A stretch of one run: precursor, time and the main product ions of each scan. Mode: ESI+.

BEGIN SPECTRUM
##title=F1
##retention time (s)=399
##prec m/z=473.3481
"质荷比","相对强度 [%]"
"473.3457","100"
"290.1537","13"
"434.3319","13"
"396.3064","10"
"416.3011","10"
"433.7514","9"
"243.1442","8"
"159.1206","8"
"316.2081","7"
"297.1608","7"
"341.2143","7"
"430.1404","7"
"471.3549","7"
"293.1776","7"
"414.1381","6"
"326.3108","6"
"219.9746","6"
"471.1763","6"
END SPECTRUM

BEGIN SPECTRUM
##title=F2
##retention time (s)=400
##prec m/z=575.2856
"质荷比","相对强度 [%]"
"575.2830","100"
"495.3956","16"
"315.2287","11"
"133.0856","6"
"493.3287","6"
"197.0774","6"
"554.4070","6"
"363.2332","6"
"573.5388","6"
"204.9900","5"
"572.3268","5"
"449.2714","5"
"496.4402","5"
"495.1917","5"
"455.3287","5"
"283.1106","5"
"497.4085","4"
"175.0558","4"
END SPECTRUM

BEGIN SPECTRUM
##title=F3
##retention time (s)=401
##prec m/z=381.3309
"质荷比","相对强度 [%]"
"381.3276","100"
"343.2339","23"
"343.1798","15"
"208.9733","14"
"379.3300","14"
"97.1095","14"
"365.2911","13"
"197.0858","12"
"159.1198","11"
"321.2532","11"
"330.2031","11"
"379.2456","10"
"379.2985","10"
"279.1926","9"
"363.3039","9"
"341.2289","9"
"281.1227","9"
"155.9948","8"
END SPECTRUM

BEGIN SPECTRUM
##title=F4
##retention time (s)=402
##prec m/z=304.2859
"质荷比","相对强度 [%]"
"165.0899","100"
"202.0576","80"
"156.1354","61"
"285.1820","47"
"286.2090","47"
"203.9777","45"
"233.9825","45"
"195.1115","44"
"269.2165","40"
END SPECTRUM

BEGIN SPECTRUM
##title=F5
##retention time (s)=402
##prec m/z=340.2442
"质荷比","相对强度 [%]"
"281.2075","100"
"282.2099","21"
"338.3332","14"
"97.1048","11"
"322.2243","10"
"86.0633","9"
"298.9812","9"
"299.0587","9"
"80.9464","8"
"323.2472","8"
"254.2254","8"
"282.1725","6"
"279.0667","6"
"211.0601","6"
"152.1511","5"
"154.9377","5"
"201.0380","5"
"170.9698","3"
END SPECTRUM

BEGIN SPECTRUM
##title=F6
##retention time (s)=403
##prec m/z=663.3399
"质荷比","相对强度 [%]"
"663.3342","100"
"543.3801","14"
"265.1032","4"
"544.4025","4"
"583.3825","3"
"205.0969","3"
"319.2192","3"
"259.2326","3"
"499.3767","3"
"179.1179","2"
"563.4089","2"
"383.2405","2"
"213.2268","2"
"584.4916","2"
"267.1205","2"
"283.1124","2"
"229.8765","2"
"266.8705","2"
END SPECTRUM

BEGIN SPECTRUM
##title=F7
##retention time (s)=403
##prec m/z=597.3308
"质荷比","相对强度 [%]"
"517.3746","100"
"337.2353","75"
"518.3589","49"
"595.3020","29"
"281.2125","28"
"123.0491","20"
"184.8934","18"
"306.2168","18"
"539.2432","18"
"339.2379","17"
"342.0984","17"
"239.1214","16"
"269.0765","16"
"358.1812","16"
"476.7923","16"
"343.1814","15"
"337.1766","15"
"104.1053","15"
END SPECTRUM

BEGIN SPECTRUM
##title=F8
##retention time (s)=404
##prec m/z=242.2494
"质荷比","相对强度 [%]"
"242.2473","100"
"227.2039","10"
"85.1149","9"
"99.1156","9"
"85.1007","8"
"226.9925","8"
"167.1380","7"
"240.2394","4"
END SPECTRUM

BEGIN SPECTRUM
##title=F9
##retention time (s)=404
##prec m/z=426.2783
"质荷比","相对强度 [%]"
"426.2798","100"
"114.0900","18"
"258.0901","9"
"240.0768","6"
"383.2285","5"
"219.1256","3"
"259.0876","3"
"95.0882","3"
"99.0803","3"
"405.3364","3"
"193.0556","2"
"365.2429","2"
"391.2582","2"
"409.3301","2"
"198.0710","2"
"216.0782","2"
"424.2757","2"
"314.1935","2"
END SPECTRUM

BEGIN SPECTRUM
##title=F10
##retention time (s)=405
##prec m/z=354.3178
"质荷比","相对强度 [%]"
"354.3147","100"
"331.3046","93"
"313.2962","39"
"97.1239","23"
"161.1349","20"
"270.0897","19"
"335.2997","18"
"201.9099","18"
"352.2874","18"
"320.2942","17"
"333.2899","17"
"114.9406","14"
"203.1046","14"
"352.2436","14"
"336.2810","12"
"295.2818","11"
"337.3150","10"
"301.2900","9"
END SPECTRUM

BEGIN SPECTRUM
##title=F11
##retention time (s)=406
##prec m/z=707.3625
"质荷比","相对强度 [%]"
"707.3633","100"
"343.1855","9"
"627.4698","8"
"587.4058","8"
"282.2792","7"
"588.4203","6"
"628.4686","6"
"385.2236","4"
"177.1140","4"
"425.2201","4"
"459.2899","3"
"386.2324","3"
"556.6434","3"
"385.1955","3"
"428.1809","3"
"192.9887","3"
"271.1450","3"
"411.0338","3"
END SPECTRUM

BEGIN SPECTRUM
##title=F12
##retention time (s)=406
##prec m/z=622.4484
"质荷比","相对强度 [%]"
"343.1913","100"
"302.2512","25"
"344.1947","11"
"340.1959","5"
"540.0073","4"
"303.2483","3"
"345.2351","3"
"345.1979","3"
"228.9176","3"
"265.9590","3"
"271.9514","2"
"345.2787","2"
"299.9859","2"
END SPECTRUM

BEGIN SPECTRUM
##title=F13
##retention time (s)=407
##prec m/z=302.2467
"质荷比","相对强度 [%]"
"302.2443","100"
"300.2945","34"
"157.0291","14"
"179.1771","14"
"224.1716","13"
"239.2338","12"
"136.0115","11"
"273.1582","11"
"209.1069","11"
"269.1607","10"
"164.1475","10"
"135.0155","9"
"163.0671","7"
"272.1512","6"
"135.1747","4"
END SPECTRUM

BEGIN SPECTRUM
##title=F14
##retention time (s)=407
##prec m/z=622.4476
"质荷比","相对强度 [%]"
"343.1891","100"
"619.4417","55"
"344.1960","39"
"321.2368","29"
"620.4340","28"
"269.9391","23"
"302.2407","16"
"539.9987","15"
"418.7247","15"
"292.9250","14"
"371.2245","14"
"455.9897","14"
"323.2564","14"
"341.1843","12"
"393.9612","12"
"496.0208","12"
"303.2577","12"
"181.0837","12"
END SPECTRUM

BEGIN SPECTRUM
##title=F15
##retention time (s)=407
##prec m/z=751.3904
"质荷比","相对强度 [%]"
"751.3897","100"
"401.2308","27"
"238.9493","18"
"376.3139","18"
"631.4224","15"
"649.4396","15"
"374.2133","14"
"275.0952","14"
"447.2847","13"
"177.0643","13"
"281.0897","13"
"431.1178","13"
"717.2427","13"
"398.2206","12"
"703.4771","12"
"380.9547","12"
"301.7989","12"
"314.0485","12"
END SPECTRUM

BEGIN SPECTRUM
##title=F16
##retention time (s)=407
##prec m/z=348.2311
"质荷比","相对强度 [%]"
"119.0849","100"
"120.0893","21"
"85.1056","16"
"326.7455","12"
"185.0759","11"
"109.0112","11"
"284.2535","11"
"303.2646","10"
"302.0558","10"
"303.2136","8"
"329.2865","8"
"331.2408","7"
"121.0928","7"
"348.2307","6"
"295.2468","6"
"328.2778","6"
"346.1707","6"
"328.1873","5"
END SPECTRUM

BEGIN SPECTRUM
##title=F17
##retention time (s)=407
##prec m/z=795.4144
"质荷比","相对强度 [%]"
"795.4159","100"
"415.2487","11"
"694.4753","8"
"675.4664","7"
"249.1813","7"
"673.1834","7"
"177.0923","7"
"417.2395","6"
"693.4901","6"
"175.0421","6"
"437.2876","6"
"715.5457","6"
"538.2360","6"
"715.4931","6"
"413.2343","6"
"774.3541","5"
"608.2043","5"
"618.2637","5"
END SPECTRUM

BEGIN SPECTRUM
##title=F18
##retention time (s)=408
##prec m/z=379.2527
"质荷比","相对强度 [%]"
"175.0430","100"
"193.0520","64"
"103.0213","49"
"361.2372","14"
"176.0421","12"
"177.0410","12"
"377.2946","7"
"104.0171","6"
"177.9663","6"
"302.2475","6"
"141.1241","5"
"105.0144","4"
"323.1365","4"
"127.1613","4"
"377.2513","4"
"362.2428","4"
"362.2734","4"
"235.0749","4"
END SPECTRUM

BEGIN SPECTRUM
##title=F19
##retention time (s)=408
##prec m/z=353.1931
"质荷比","相对强度 [%]"
"353.1962","100"
"97.0966","45"
"314.2947","33"
"150.0715","32"
"155.0482","28"
"337.1541","26"
"113.0750","25"
"313.1887","23"
"167.0361","22"
"253.2323","21"
"272.2495","21"
"332.3160","21"
"295.2825","21"
"351.2171","18"
"195.1383","17"
"101.0410","16"
"184.8647","16"
"281.1411","15"
END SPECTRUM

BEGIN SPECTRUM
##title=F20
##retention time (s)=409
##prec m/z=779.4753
"质荷比","相对强度 [%]"
"401.2328","100"
"402.2378","17"
"399.2198","17"
"403.2350","8"
"507.2735","6"
"400.2200","5"
"385.2546","4"
"491.1375","4"
"418.2269","4"
"403.2735","4"
"416.1992","4"
"359.1983","4"
"216.9382","4"
"443.2384","4"
"294.9785","4"
"312.3139","4"
"329.1716","4"
"418.2653","4"
END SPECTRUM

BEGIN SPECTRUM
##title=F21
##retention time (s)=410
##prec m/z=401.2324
"质荷比","相对强度 [%]"
"401.2317","100"
"399.2195","22"
"399.2681","9"
"103.0209","9"
"172.0228","8"
"264.2688","8"
"184.0695","8"
"399.3447","8"
"235.0781","8"
"129.0529","8"
"183.9941","8"
"215.0685","7"
"156.0449","7"
"89.0629","6"
"253.2145","6"
"304.2244","6"
"327.1981","5"
"218.1496","5"
END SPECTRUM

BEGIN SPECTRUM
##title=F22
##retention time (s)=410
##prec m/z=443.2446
"质荷比","相对强度 [%]"
"443.2418","100"
"385.2038","13"
"426.1693","6"
"120.9753","4"
"308.1618","4"
"231.0533","4"
"274.0887","4"
"141.0677","3"
"302.2432","3"
"441.1862","3"
"309.1955","3"
"155.0967","3"
"420.2578","3"
"311.1728","3"
"249.0901","3"
"441.2898","3"
"233.9705","3"
"177.0429","2"
END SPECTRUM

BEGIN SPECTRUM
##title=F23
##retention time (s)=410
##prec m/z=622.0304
"质荷比","相对强度 [%]"
"622.0305","100"
"619.4332","82"
"620.4490","35"
"343.1894","17"
"540.0076","14"
"269.9353","11"
"302.2494","11"
"607.8588","8"
"620.3181","8"
"393.9779","8"
"365.0920","8"
"123.0575","7"
"263.2360","7"
"334.9590","7"
"373.9655","7"
"542.0429","7"
"605.0258","7"
"479.0074","6"
END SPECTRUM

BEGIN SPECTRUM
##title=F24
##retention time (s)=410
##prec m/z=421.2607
"质荷比","相对强度 [%]"
"361.2391","100"
"175.0406","68"
"97.0629","28"
"235.0642","25"
"403.2587","19"
"193.0507","18"
"179.0255","17"
"145.0310","16"
"95.0881","15"
"146.0385","15"
"219.0522","14"
"319.2162","14"
"404.2598","14"
"120.9910","14"
"419.3506","13"
"239.1433","12"
"217.0660","12"
"103.0214","12"
END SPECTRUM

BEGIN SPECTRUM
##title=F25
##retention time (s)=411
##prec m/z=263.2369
"质荷比","相对强度 [%]"
"263.2401","100"
"95.0844","18"
"176.1524","17"
"245.2205","17"
"175.1492","13"
"165.1601","12"
"189.1644","10"
"171.0021","10"
END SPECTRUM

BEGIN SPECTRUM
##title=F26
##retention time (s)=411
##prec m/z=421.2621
"质荷比","相对强度 [%]"
"175.0403","100"
"361.2410","43"
"186.1073","31"
"199.0466","23"
"239.1453","22"
"235.0727","21"
"337.1269","21"
"227.0499","19"
"170.0898","19"
"251.0413","19"
"363.2011","18"
"345.2324","18"
"406.1794","17"
"403.2482","17"
"169.1175","16"
"313.0420","14"
"404.1620","13"
"361.2986","12"
END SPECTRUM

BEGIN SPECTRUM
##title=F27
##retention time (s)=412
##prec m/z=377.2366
"质荷比","相对强度 [%]"
"119.0159","100"
"139.0071","67"
"120.9935","54"
"191.0374","46"
"307.1944","31"
"209.0485","11"
"120.0179","11"
"375.2494","10"
"123.0023","10"
"192.0405","9"
"121.9949","8"
"102.9834","8"
"175.0405","8"
"195.1042","7"
"104.9797","7"
"289.1652","7"
"193.0294","6"
"338.1829","6"
END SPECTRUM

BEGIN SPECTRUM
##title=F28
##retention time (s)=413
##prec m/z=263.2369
"质荷比","相对强度 [%]"
"179.1791","100"
"151.1518","91"
"165.1616","67"
"183.0317","67"
"123.1167","66"
"219.2016","60"
"191.1689","37"
END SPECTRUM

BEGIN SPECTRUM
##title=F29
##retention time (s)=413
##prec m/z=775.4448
"质荷比","相对强度 [%]"
"399.2155","100"
"400.2183","14"
"401.2161","13"
"413.2622","8"
"180.0065","7"
"343.0150","7"
"355.0372","7"
"320.0130","6"
"416.1357","6"
"423.2966","6"
"399.9669","6"
"402.2087","6"
"480.2128","5"
"500.1400","5"
"307.2004","5"
"463.2022","5"
"414.2350","5"
"771.4184","5"
END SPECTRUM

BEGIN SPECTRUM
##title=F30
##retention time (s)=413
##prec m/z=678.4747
"质荷比","相对强度 [%]"
"399.2162","100"
"400.2201","38"
"333.2832","12"
"401.2213","10"
"369.0998","9"
"277.8969","9"
"375.2949","7"
"508.8463","7"
"360.1794","7"
"335.2899","7"
"333.2073","6"
"239.1209","6"
"377.2315","6"
"418.1997","6"
"196.0975","5"
"381.1541","5"
"641.4515","5"
"337.2422","5"
END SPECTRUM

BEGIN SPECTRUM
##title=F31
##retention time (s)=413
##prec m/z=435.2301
"质荷比","相对强度 [%]"
"435.2299","100"
"433.1461","20"
"304.2336","13"
"177.0275","12"
"245.9937","12"
"249.0428","12"
"136.0736","11"
"355.2885","11"
"307.2054","11"
"389.2663","10"
"207.0966","10"
"372.1502","9"
"432.2634","9"
"231.0670","9"
"433.3009","9"
"225.1487","9"
"121.0349","8"
"417.1321","8"
END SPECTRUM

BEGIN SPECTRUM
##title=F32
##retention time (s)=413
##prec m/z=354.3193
"质荷比","相对强度 [%]"
"354.3142","100"
"332.2125","44"
"331.2921","39"
"161.1128","32"
"211.1640","30"
"267.2423","28"
"339.2867","27"
"310.1915","26"
"100.0565","25"
"121.0680","23"
"263.1970","23"
"251.2667","20"
"117.0735","20"
"265.1953","20"
"295.2737","19"
"329.3136","19"
"332.2956","19"
"349.3141","19"
END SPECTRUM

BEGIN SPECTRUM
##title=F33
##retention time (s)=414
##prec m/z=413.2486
"质荷比","相对强度 [%]"
"386.2337","100"
"202.0527","34"
"245.0566","23"
"216.0377","16"
"156.0479","15"
"111.1159","14"
"365.1609","14"
"411.0808","12"
"173.0604","11"
"337.2139","11"
"145.0095","11"
"387.1989","11"
"411.2281","11"
"242.0708","11"
"332.1992","11"
"355.1971","11"
"388.2122","11"
"271.0846","10"
END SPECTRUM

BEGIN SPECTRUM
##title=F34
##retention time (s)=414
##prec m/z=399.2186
"质荷比","相对强度 [%]"
"399.2200","100"
"263.2339","13"
"273.1873","11"
"355.2909","11"
"207.9599","11"
"383.3125","11"
"348.1613","10"
"318.0955","10"
"281.2035","9"
"187.9678","9"
"325.2148","9"
"144.0659","8"
"375.1910","8"
"212.9722","8"
"341.2082","8"
"397.1880","7"
"269.1758","7"
"381.2775","7"
END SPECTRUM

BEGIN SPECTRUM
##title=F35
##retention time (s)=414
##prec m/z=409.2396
"质荷比","相对强度 [%]"
"184.0731","100"
"409.2384","78"
"399.3489","46"
"347.2909","41"
"185.0822","37"
"208.0443","33"
"259.2262","31"
"265.2643","31"
"225.1674","30"
"407.3479","29"
"307.1877","28"
"369.1671","27"
"312.1680","27"
"157.9800","27"
"172.9959","27"
"243.0541","26"
"167.0582","26"
"407.3055","25"
END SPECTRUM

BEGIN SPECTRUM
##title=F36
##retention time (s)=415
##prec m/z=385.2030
"质荷比","相对强度 [%]"
"385.2047","100"
"111.1260","11"
"383.2810","10"
"383.2587","10"
"268.2379","10"
"255.9124","9"
"303.1800","9"
"330.1092","9"
"193.0089","9"
"235.0668","8"
"251.2385","7"
"324.3135","7"
"383.1780","7"
"271.2293","7"
"349.3069","7"
"229.2166","6"
"343.1811","6"
"326.2073","6"
END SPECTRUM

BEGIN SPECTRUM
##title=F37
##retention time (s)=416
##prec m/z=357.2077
"质荷比","相对强度 [%]"
"357.2056","100"
"100.0768","10"
"332.2182","5"
"355.2983","5"
"355.2769","5"
"332.3046","5"
"263.2346","4"
"355.2476","3"
"117.9934","3"
"127.1151","3"
"273.1738","2"
"333.2214","2"
"271.1612","2"
"297.2701","2"
"165.1584","2"
"281.2093","2"
"239.2278","2"
"335.1762","2"
END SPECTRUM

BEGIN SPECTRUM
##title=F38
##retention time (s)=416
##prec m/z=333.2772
"质荷比","相对强度 [%]"
"333.2800","100"
"149.0266","93"
"167.0381","38"
"145.0053","17"
"240.2695","11"
"175.1455","10"
"314.1951","9"
"281.0390","9"
"168.8642","8"
"189.0462","8"
"77.0075","8"
"101.0709","8"
"287.1148","7"
"331.3438","6"
"317.2816","5"
"255.1099","3"
"309.2252","3"
END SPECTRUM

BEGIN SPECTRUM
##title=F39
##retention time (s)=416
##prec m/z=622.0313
"质荷比","相对强度 [%]"
"622.0265","100"
"309.2408","54"
"619.4458","41"
"335.1704","18"
"310.2372","16"
"290.9228","11"
"333.2799","10"
"351.9666","8"
"247.9832","8"
"287.9496","8"
"337.2350","8"
"620.4527","8"
"274.9420","7"
"227.9223","7"
"307.2348","7"
"558.0231","7"
"415.9847","7"
"378.2500","7"
END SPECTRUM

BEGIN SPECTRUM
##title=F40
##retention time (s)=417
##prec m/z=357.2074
"质荷比","相对强度 [%]"
"357.2057","100"
"100.0776","12"
"355.2343","4"
"332.2209","3"
"299.2788","3"
"296.2642","3"
"158.1541","2"
"299.1892","2"
"300.2619","2"
"314.2084","2"
"189.9647","2"
"236.1306","2"
"237.1609","2"
"278.1181","2"
"297.2242","2"
"355.3341","2"
"338.3357","2"
"159.0580","2"
END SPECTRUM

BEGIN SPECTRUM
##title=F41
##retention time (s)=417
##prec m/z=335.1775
"质荷比","相对强度 [%]"
"335.1746","100"
"149.0253","35"
"333.2717","26"
"167.0371","21"
"150.0293","9"
"168.0377","7"
"101.0030","7"
"184.0568","5"
"319.3012","5"
"77.0039","5"
"158.9615","4"
"276.2724","4"
"149.0562","4"
"318.3064","3"
"150.8464","3"
"319.0004","3"
"330.8296","1"
END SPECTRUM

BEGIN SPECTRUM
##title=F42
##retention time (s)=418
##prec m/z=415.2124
"质荷比","相对强度 [%]"
"415.2129","100"
"123.1197","5"
"296.1885","4"
"413.3191","4"
"184.0715","4"
"413.2326","4"
"377.3382","3"
"137.1318","3"
"125.1007","3"
"368.2597","3"
"386.2428","3"
"388.1597","2"
"227.0694","2"
"83.0220","2"
"345.1116","2"
"172.0397","2"
"398.2984","2"
"129.0478","2"
END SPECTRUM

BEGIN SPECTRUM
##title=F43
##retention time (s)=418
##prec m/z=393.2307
"质荷比","相对强度 [%]"
"135.0124","100"
"120.9937","97"
"102.9852","65"
"207.0313","60"
"225.0466","39"
"193.0154","33"
"209.0334","28"
"137.0078","20"
"85.0662","17"
"123.1603","17"
"113.1331","16"
"111.1201","14"
"283.1556","14"
"82.9491","14"
"303.1750","14"
"207.1134","13"
"215.1317","13"
"352.2692","13"
END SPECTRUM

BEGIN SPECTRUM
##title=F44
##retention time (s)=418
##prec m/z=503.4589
"质荷比","相对强度 [%]"
"503.4564","100"
"430.3629","12"
"431.3736","11"
"123.1187","8"
"210.1505","6"
"356.3051","5"
"364.3221","5"
"179.1836","4"
"449.7823","4"
"485.4103","4"
"400.9850","3"
"304.3106","3"
"486.4270","3"
"501.3872","3"
"501.4479","2"
"456.9579","2"
"467.3433","2"
"228.1198","2"
END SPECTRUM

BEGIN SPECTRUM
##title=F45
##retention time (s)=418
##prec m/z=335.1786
"质荷比","相对强度 [%]"
"149.0237","100"
"277.2091","57"
"167.0393","48"
"174.0202","47"
"293.1805","42"
"305.2209","41"
"333.2435","32"
"195.1320","31"
"298.8594","27"
"333.2704","27"
"233.1893","22"
"296.2223","19"
"150.8146","10"
END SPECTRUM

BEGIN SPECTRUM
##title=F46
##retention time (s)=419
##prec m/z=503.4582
"质荷比","相对强度 [%]"
"503.4565","100"
"430.3720","11"
"123.1167","6"
"501.4364","5"
"431.3651","5"
"258.0445","4"
"168.1034","4"
"264.0816","4"
"335.1818","4"
"385.2675","4"
"325.2161","3"
"379.1632","3"
"275.2234","3"
"428.3940","3"
"257.2112","3"
"324.7735","3"
"177.1698","3"
"191.1762","3"
END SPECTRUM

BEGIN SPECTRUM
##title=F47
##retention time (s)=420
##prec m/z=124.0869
"质荷比","相对强度 [%]"
"124.0883","100"
"115.9628","10"
END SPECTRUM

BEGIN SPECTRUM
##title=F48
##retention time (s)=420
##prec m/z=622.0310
"质荷比","相对强度 [%]"
"622.0283","100"
"367.2251","12"
"469.2814","8"
"558.0200","7"
"287.1747","7"
"459.7000","7"
"309.2730","7"
"217.9881","6"
"183.1110","6"
"212.9226","6"
"343.2447","6"
"297.1960","6"
"335.2745","6"
"603.5063","6"
"418.9666","5"
"297.8434","5"
"289.9958","5"
"260.8578","5"
END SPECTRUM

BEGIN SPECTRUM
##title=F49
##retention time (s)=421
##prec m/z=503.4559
"质荷比","相对强度 [%]"
"503.4541","100"
"430.3574","11"
"431.3721","9"
"501.4508","5"
"229.1443","4"
"432.3756","4"
"364.3145","4"
"97.0682","3"
"215.0653","3"
"321.3260","3"
"413.3322","3"
"128.1185","3"
"501.2780","3"
"264.0376","3"
"390.2349","3"
"449.3082","3"
"360.0500","2"
"457.1184","2"
END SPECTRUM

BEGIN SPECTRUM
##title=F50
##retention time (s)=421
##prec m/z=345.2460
"质荷比","相对强度 [%]"
"120.9960","100"
"123.1180","43"
"289.1785","37"
"102.9827","30"
"176.1039","18"
"255.0729","18"
"310.2606","18"
"343.2665","17"
"156.1361","15"
"183.1156","15"
"285.2493","14"
"328.2675","14"
"291.1968","14"
"269.9053","13"
"140.0665","13"
"305.2434","13"
"345.2452","13"
"123.0794","12"
END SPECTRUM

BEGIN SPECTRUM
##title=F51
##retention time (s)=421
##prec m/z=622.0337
"质荷比","相对强度 [%]"
"622.0283","100"
"477.9907","12"
"393.9702","8"
"321.2439","8"
"540.0031","7"
"170.9619","7"
"270.0456","6"
"331.9536","6"
"260.1605","6"
"289.9367","6"
"615.5148","6"
"307.2980","5"
"391.1106","5"
"491.1469","5"
"243.9413","5"
"267.9407","5"
"335.2623","5"
"329.9602","5"
END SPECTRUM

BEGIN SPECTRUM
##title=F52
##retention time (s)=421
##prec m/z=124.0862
"质荷比","相对强度 [%]"
"124.0852","100"
"83.0854","27"
"96.0794","19"
END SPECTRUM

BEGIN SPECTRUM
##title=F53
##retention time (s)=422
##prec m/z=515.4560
"质荷比","相对强度 [%]"
"515.4564","100"
"445.3918","29"
"442.3750","20"
"444.3795","20"
"209.1184","17"
"263.2335","16"
"513.2869","16"
"110.0564","15"
"415.3751","15"
"311.1564","13"
"194.1162","13"
"263.2062","13"
"329.2573","13"
"409.2480","12"
"414.3699","12"
"377.3434","12"
"294.2448","12"
"395.7550","12"
END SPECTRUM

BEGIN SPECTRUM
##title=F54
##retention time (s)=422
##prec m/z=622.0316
"质荷比","相对强度 [%]"
"622.0272","100"
"369.2435","43"
"370.2462","17"
"540.0046","9"
"267.9406","8"
"415.9842","6"
"332.9366","6"
"163.0403","5"
"477.9975","5"
"367.2503","5"
"604.3950","5"
"246.1369","4"
"447.2006","4"
"268.9857","4"
"309.2258","4"
"325.2706","4"
"435.2174","4"
"593.5558","4"
END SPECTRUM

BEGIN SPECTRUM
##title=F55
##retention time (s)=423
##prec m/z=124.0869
"质荷比","相对强度 [%]"
"124.0877","100"
"115.9572","5"
END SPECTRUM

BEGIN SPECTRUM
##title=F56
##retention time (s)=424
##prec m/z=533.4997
"质荷比","相对强度 [%]"
"278.2442","100"
"279.2468","39"
"277.2118","14"
"319.2672","11"
"280.2569","7"
"320.2738","6"
"279.1850","5"
"136.0795","5"
"282.2671","4"
"257.2636","4"
"224.9497","3"
"184.9015","3"
"278.3144","3"
"409.1447","3"
"304.9453","3"
"104.1083","3"
"113.0387","3"
"531.4916","3"
END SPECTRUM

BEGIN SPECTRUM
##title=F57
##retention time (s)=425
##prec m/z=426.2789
"质荷比","相对强度 [%]"
"426.2775","100"
"114.0923","16"
"258.0880","14"
"313.1909","9"
"187.0662","5"
"252.9818","4"
"186.9466","4"
"149.0537","4"
"307.2981","4"
"369.2305","4"
"241.0828","4"
"424.3770","4"
"366.7870","4"
"115.0968","3"
"385.1590","3"
"155.0651","3"
"181.0420","3"
"314.1970","3"
END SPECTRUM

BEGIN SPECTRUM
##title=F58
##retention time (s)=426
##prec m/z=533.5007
"质荷比","相对强度 [%]"
"278.2435","100"
"245.1183","26"
"297.1356","22"
"353.0219","22"
"518.4125","21"
"374.7533","20"
"473.3176","19"
"323.0910","18"
"351.3551","18"
"531.3730","17"
"279.2477","17"
"293.1283","17"
"226.1359","16"
"169.0455","16"
"280.2675","16"
"283.1482","16"
"239.0054","16"
"319.2789","16"
END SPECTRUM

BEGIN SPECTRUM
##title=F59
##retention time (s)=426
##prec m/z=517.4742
"质荷比","相对强度 [%]"
"517.4744","100"
"515.4577","91"
"123.1165","36"
"442.3714","28"
"444.3858","10"
"515.2944","10"
"380.3535","8"
"376.3153","7"
"494.2192","7"
"116.0323","7"
"105.0718","6"
"453.7183","6"
"176.9501","6"
"240.9424","6"
"238.9507","6"
"446.3926","6"
"336.0462","6"
"415.3718","6"
END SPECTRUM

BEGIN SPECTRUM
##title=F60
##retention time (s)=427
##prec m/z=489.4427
"质荷比","相对强度 [%]"
"489.4393","100"
"416.3489","27"
"487.3073","27"
"287.0921","10"
"349.0921","9"
"350.3024","9"
"222.1495","9"
"307.9333","9"
"168.9149","8"
"241.0668","8"
"455.2523","8"
"352.0092","8"
"348.0790","8"
"470.4470","8"
"329.1674","7"
"352.9578","7"
"161.0557","7"
"473.2874","7"
END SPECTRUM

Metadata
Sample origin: Homo sapiens
Mass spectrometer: maXis
Material: saliva
Extract: methanol-water (4:1)
Method: C18 reverse phase, ESI positive, maXis
Dentition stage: Mixed
Clinical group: healthy, caries free
Study: Children Saliva
Repository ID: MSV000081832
